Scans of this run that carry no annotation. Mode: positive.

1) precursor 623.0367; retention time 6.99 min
99.039 <224>
123.040 <217>
221.117 <213>
237.107 <283>
265.108 <221>
293.131 <228>
295.150 <257>
307.201 <213>
540.009 <1000>
558.015 <279>
623.032 <702>

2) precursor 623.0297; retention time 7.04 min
123.040 <652>
137.058 <375>
181.075 <268>
193.083 <255>
237.114 <255>
309.169 <255>
325.166 <255>
331.957 <317>
336.120 <255>
337.163 <330>
475.989 <357>
477.990 <370>
540.005 <1000>
541.005 <290>
558.024 <429>

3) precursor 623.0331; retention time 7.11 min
97.062 <211>
123.041 <469>
237.108 <283>
265.143 <258>
279.124 <276>
295.152 <362>
307.158 <208>
311.147 <383>
337.104 <247>
339.133 <236>
393.972 <269>
455.993 <272>
477.992 <269>
540.008 <1000>
558.014 <462>
623.035 <792>

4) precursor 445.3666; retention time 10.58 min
95.082 <79>
109.096 <75>
123.039 <187>
181.080 <63>
237.110 <85>
255.119 <69>
445.366 <1000>

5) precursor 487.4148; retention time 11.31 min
109.063 <27>
123.038 <101>
123.113 <31>
163.109 <25>
195.098 <58>
209.080 <48>
223.093 <35>
237.113 <27>
251.124 <44>
267.125 <23>
329.152 <28>
395.174 <23>
485.398 <123>
487.414 <1000>

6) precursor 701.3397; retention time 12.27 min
121.059 <499>
123.040 <1000>
137.054 <788>
163.071 <311>
181.083 <579>
183.060 <428>
191.069 <270>
193.083 <285>
197.076 <416>
209.077 <375>
211.093 <396>
223.094 <450>
237.109 <586>
255.120 <620>
311.148 <326>
327.179 <292>
329.155 <450>
341.159 <319>
343.176 <292>
381.192 <285>
397.185 <265>
699.552 <345>

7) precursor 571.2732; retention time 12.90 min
121.058 <364>
123.039 <1000>
137.054 <605>
177.087 <250>
179.069 <300>
181.082 <622>
183.062 <291>
193.081 <274>
195.098 <553>
197.076 <324>
209.078 <347>
211.097 <266>
221.110 <393>
237.112 <522>
237.146 <248>
251.126 <324>
265.144 <254>
267.120 <248>
269.133 <300>
313.161 <356>
325.167 <233>
569.483 <279>

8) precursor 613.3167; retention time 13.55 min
123.039 <1000>
137.056 <741>
163.070 <276>
179.069 <267>
181.083 <797>
182.085 <259>
193.080 <429>
195.101 <416>
197.075 <358>
209.077 <399>
223.093 <261>
237.111 <425>
251.123 <321>
255.122 <457>
295.117 <317>
297.167 <267>
309.165 <276>
311.147 <302>
329.161 <515>
337.160 <280>
341.155 <300>
353.194 <269>

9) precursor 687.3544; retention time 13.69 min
121.060 <43>
123.038 <173>
137.055 <94>
181.083 <77>
183.063 <49>
209.079 <50>
237.111 <82>
253.108 <40>
253.140 <50>
255.119 <93>
295.147 <46>
313.162 <68>
329.158 <91>
343.176 <41>
367.176 <43>
369.191 <52>
381.191 <45>
385.188 <62>
683.591 <62>
684.594 <44>
685.438 <1000>
685.604 <46>

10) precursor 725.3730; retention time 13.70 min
123.038 <233>
137.055 <120>
181.083 <93>
183.062 <77>
193.083 <73>
195.101 <67>
209.076 <55>
251.125 <61>
253.141 <70>
255.122 <99>
267.116 <57>
279.118 <57>
329.160 <57>
369.189 <61>
381.190 <65>
383.169 <89>
385.189 <54>
423.202 <53>
453.214 <53>
685.436 <1000>
686.440 <357>
687.446 <105>

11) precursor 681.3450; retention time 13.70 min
123.039 <1000>
137.056 <323>
179.067 <468>
181.081 <434>
193.083 <415>
195.098 <405>
221.115 <449>
223.094 <468>
235.131 <374>
237.111 <722>
253.108 <421>
255.119 <624>
265.105 <320>
323.152 <528>
325.163 <399>
337.165 <367>
365.189 <481>
369.197 <443>
495.270 <816>
496.274 <509>
551.332 <396>
663.459 <329>

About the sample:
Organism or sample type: Homo sapiens
Acquired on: maXis
Study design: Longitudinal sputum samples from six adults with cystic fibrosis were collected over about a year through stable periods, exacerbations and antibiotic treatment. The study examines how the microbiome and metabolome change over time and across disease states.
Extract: ethyl acetate and methanol
Method: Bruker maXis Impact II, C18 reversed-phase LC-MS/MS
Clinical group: cystic fibrosis
Material: sputum
Study: Longitudinal CF Sputum Samples
